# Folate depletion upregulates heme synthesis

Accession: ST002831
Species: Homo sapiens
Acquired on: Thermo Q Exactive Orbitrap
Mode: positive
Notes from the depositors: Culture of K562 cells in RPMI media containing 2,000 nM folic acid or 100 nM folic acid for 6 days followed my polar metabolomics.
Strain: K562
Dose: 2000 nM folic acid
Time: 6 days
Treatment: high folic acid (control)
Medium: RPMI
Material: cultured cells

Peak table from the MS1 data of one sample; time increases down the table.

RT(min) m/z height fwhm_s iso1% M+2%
3.41 330.084 7.1e5 17 - -
3.41 143.034 6.8e5 19 - -
3.41 221.077 6.6e5 13 - -
3.41 382.188 5.2e5 15 - -
3.41 209.092 4.8e5 26 - -
3.41 177.057 4.3e5 11 - -
3.41 219.098 3.5e5 22 - -
3.41 275.124 2.7e5 30 - -
3.41 226.043 2.6e5 15 - -
3.41 244.053 2.3e5 9 - -
3.41 369.060 2.3e5 9 - -
3.41 303.072 1.8e5 17 - -
3.44 185.099 1.6e6 6 - -
3.44 148.061 1.3e6 13 - -
3.44 267.050 1.0e6 17 - -
3.44 290.092 9.3e5 11 - -
3.44 418.098 8.3e5 24 - -
3.44 483.168 8.2e5 13 - -
3.44 249.078 7.5e5 13 - -
3.44 185.025 7.0e5 9 - -
3.44 105.055 7.0e5 11 - -
3.44 192.082 4.8e5 15 - -
3.44 220.093 4.5e5 17 - -
3.44 411.178 4.3e5 13 - -
3.44 171.040 4.1e5 24 - -
3.44 129.036 3.9e5 13 - -
3.44 326.105 3.8e5 9 - -
3.44 166.098 3.5e5 11 - -
3.44 355.114 3.0e5 17 - -
3.44 141.036 2.7e5 11 - -
3.48 119.034 1.6e6 13 - -
3.48 225.048 1.3e6 15 - -
3.48 190.071 1.3e6 17 - -
3.48 501.170 1.2e6 15 25 -
3.48 364.116 1.1e6 13 - -
3.48 500.174 7.8e5 13 - -
3.48 253.140 5.6e5 11 - -
3.48 219.050 5.2e5 17 - -
3.48 231.067 5.1e5 17 - -
3.48 185.079 4.8e5 9 - -
3.48 381.086 4.5e5 13 - -
3.48 377.163 4.3e5 19 - -
3.48 197.045 3.9e5 26 - -
3.48 176.092 3.6e5 17 - -
3.48 119.061 3.3e5 15 - -
3.48 269.113 3.2e5 32 - -
3.48 159.046 2.7e5 9 - -
3.48 114.067 2.6e5 19 - -
3.48 132.066 2.3e5 9 - -
3.48 207.098 2.3e5 9 - -
3.48 339.060 2.3e5 11 - -
3.48 246.117 2.3e5 13 - -
3.48 337.053 2.0e5 13 - -
3.48 254.114 1.5e5 9 - -
3.48 362.108 1.5e5 11 - -
3.51 120.068 1.6e6 13 - -
3.51 173.038 1.5e6 15 - -
3.51 259.043 8.5e5 17 - -
3.51 192.029 7.8e5 19 - -
3.51 277.016 6.9e5 22 - -
3.51 399.145 5.7e5 13 - -
3.51 273.061 5.2e5 24 - -
3.51 377.146 5.1e5 17 - -
3.51 182.009 4.8e5 15 - -
3.51 387.151 4.8e5 11 - -
3.51 170.093 4.1e5 19 - -
3.51 352.103 4.0e5 19 - -
3.51 100.039 3.1e5 26 - -
3.51 154.074 2.7e5 13 - -
3.51 138.019 2.7e5 45 - -
3.51 297.108 2.2e5 11 - -
3.51 295.093 2.0e5 17 - -
3.51 90.055 1.8e5 9 - -
3.51 158.154 1.6e5 9 - -
3.55 254.066 5.8e5 28 - -
3.55 315.130 5.6e5 11 - -
3.55 370.098 3.0e5 19 - -
3.55 237.196 2.9e5 80 - -
3.55 345.110 1.6e5 9 - -
3.58 113.039 1.3e6 6 - -
3.58 265.130 4.5e5 26 - -
3.58 113.063 4.4e5 15 - -
3.58 113.080 4.3e5 13 - -
3.58 746.569 3.5e5 52 - -
3.58 239.055 3.1e5 13 - -
3.58 275.074 1.9e5 9 - -
3.62 126.055 1.1e6 22 - -
3.62 305.142 8.0e5 13 - -
3.62 287.057 4.1e5 11 - -
3.62 82.053 3.3e5 11 - -
3.62 187.092 1.7e5 9 - -
3.66 113.038 1.5e6 9 - -
3.66 113.103 1.4e6 13 - -
3.66 113.078 7.2e5 13 - -
3.66 109.076 7.1e5 13 - -
3.66 232.155 5.5e5 19 - -
3.66 113.084 4.4e5 11 - -
3.66 157.078 3.9e5 11 - -
3.66 227.223 3.1e5 24 - -
3.66 208.022 2.7e5 15 - -
3.66 185.025 2.7e5 9 - -
3.66 211.089 2.6e5 11 - -
3.66 315.082 2.5e5 26 - -
3.66 327.119 2.4e5 13 - -
3.69 136.003 1.4e6 19 - -
3.69 271.075 8.1e5 24 - -
3.69 347.061 6.0e5 17 - -
3.69 392.119 4.3e5 15 - -
3.69 156.077 4.2e5 15 - -
3.69 230.248 4.2e5 47 - -
3.69 228.062 3.8e5 17 - -
3.69 118.123 3.8e5 13 - -
3.69 139.123 3.7e5 43 - -
3.69 139.068 3.6e5 11 - -
3.69 364.087 3.4e5 13 - -
3.69 704.579 2.8e5 30 - -
3.69 298.150 2.7e5 15 - -
3.69 223.071 2.7e5 32 - -
3.69 190.011 2.2e5 13 - -
3.69 232.129 2.1e5 9 - -
3.69 227.074 1.9e5 9 - -
3.69 285.108 1.8e5 13 - -
3.73 262.092 1.5e6 17 9 -
3.73 154.014 6.9e5 39 - -
3.73 211.072 6.8e5 26 - -
3.73 99.055 5.8e5 13 - -
3.73 268.129 4.4e5 19 - -
3.73 114.092 3.2e5 214 - -
3.73 81.045 2.9e5 13 - -
3.73 144.982 2.9e5 43 - -
3.73 446.130 2.6e5 22 - -
3.73 783.572 2.5e5 45 - -
3.73 440.141 2.1e5 13 - -
3.73 308.134 2.1e5 17 - -
3.73 147.077 1.9e5 9 - -
3.73 357.093 1.8e5 13 - -
3.73 314.087 1.5e5 9 - -
3.76 150.055 1.5e6 13 - -
3.76 283.093 1.3e6 39 18 -
3.76 220.045 6.1e5 19 - -
3.76 255.098 5.7e5 19 - -
3.76 230.988 3.9e5 19 - -
3.76 243.061 2.7e5 60 - -
3.76 163.133 2.1e5 28 - -
3.76 286.056 1.8e5 28 - -
3.76 305.075 1.8e5 13 - -
3.76 809.587 1.6e5 24 - -
3.76 225.064 1.2e5 11 - -
3.80 400.109 1.3e6 22 14 -
3.80 125.071 1.1e6 19 - -
3.80 241.082 9.5e5 19 - -
3.80 259.093 9.1e5 37 - -
3.80 150.113 8.2e5 15 - -
3.80 107.060 6.2e5 15 - -
3.80 329.115 5.6e5 15 - -
3.80 303.082 4.9e5 17 - -
3.80 287.088 4.7e5 50 - -
3.80 194.045 4.7e5 24 - -
3.80 198.040 4.2e5 32 - -
3.80 144.066 4.1e5 26 - -
3.80 188.019 4.1e5 17 - -
3.80 271.093 3.9e5 32 - -
3.80 256.093 3.7e5 26 - -
3.80 257.113 3.2e5 24 - -
3.80 118.050 2.8e5 24 - -
3.80 219.060 2.8e5 26 - -
3.80 405.064 2.8e5 22 - -
3.80 412.109 2.7e5 24 - -
3.80 193.059 2.7e5 9 - -
3.80 428.140 2.7e5 15 - -
3.80 198.088 2.6e5 24 - -
3.80 284.077 2.5e5 28 - -
3.80 386.093 2.4e5 19 - -
3.80 213.040 2.3e5 24 - -
3.80 341.098 2.2e5 39 - -
3.80 333.093 2.2e5 19 - -
3.80 230.102 2.2e5 17 - -
3.80 338.342 2.1e5 26 - -
3.80 156.029 1.9e5 28 - -
3.80 239.055 1.7e5 17 - -
3.80 238.092 1.7e5 13 - -
3.80 116.071 1.4e5 24 - -
3.80 234.134 1.4e5 11 - -
3.80 241.155 1.4e5 24 - -
3.80 248.113 1.2e5 11 - -
3.84 385.170 5.9e5 26 - -
3.84 312.033 5.0e5 22 - -
3.84 313.103 5.0e5 26 - -
3.84 145.061 4.6e5 13 - -
3.84 157.170 3.1e5 52 - -
3.84 197.056 2.9e5 19 - -
3.84 270.061 2.9e5 91 - -
3.84 165.066 2.5e5 17 - -
3.84 334.077 2.5e5 28 - -
3.84 244.045 2.2e5 30 - -
3.84 378.103 2.1e5 30 - -
3.84 84.509 2.0e5 41 - -
3.84 707.542 2.0e5 37 - -
3.84 158.154 2.0e5 35 - -
3.84 173.056 1.9e5 24 - -
